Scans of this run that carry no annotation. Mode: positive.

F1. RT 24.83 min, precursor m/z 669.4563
strong (>30%): 669.456
weak (<5%): 307.264 309.280

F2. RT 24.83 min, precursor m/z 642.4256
strong (>30%): 642.424
weak (<5%): 166.089 307.265

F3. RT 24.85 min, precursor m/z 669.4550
strong (>30%): 669.456
weak (<5%): 307.264 309.279

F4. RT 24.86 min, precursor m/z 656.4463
strong (>30%): 656.448
medium (5-30%): 655.440 655.941

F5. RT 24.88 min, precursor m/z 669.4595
strong (>30%): 669.457
weak (<5%): 307.265 309.280

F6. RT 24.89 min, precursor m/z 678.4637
strong (>30%): 678.461
medium (5-30%): 70.065 115.087 642.426 642.927 647.444
weak (<5%): 643.427 647.944

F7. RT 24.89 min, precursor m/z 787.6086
strong (>30%): 787.607
weak (<5%): 669.455 669.958 731.634

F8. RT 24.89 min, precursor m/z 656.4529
strong (>30%): 656.448 656.950
medium (5-30%): 655.439 655.941

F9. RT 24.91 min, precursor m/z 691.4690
strong (>30%): 691.469
weak (<5%): 307.264 309.280 656.445 656.949

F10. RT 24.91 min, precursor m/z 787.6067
strong (>30%): 787.607
medium (5-30%): 731.628

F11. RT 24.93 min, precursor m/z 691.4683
strong (>30%): 691.468
weak (<5%): 95.086 307.265 309.278 310.281

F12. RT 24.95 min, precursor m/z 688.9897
strong (>30%): 307.263 309.279 310.282 687.467
medium (5-30%): 67.054 81.070 308.267 688.980

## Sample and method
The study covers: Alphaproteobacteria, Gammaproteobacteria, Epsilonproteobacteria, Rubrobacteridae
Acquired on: maXis
Extract: acetone extract of biomass
Material: bacterial cells
Method: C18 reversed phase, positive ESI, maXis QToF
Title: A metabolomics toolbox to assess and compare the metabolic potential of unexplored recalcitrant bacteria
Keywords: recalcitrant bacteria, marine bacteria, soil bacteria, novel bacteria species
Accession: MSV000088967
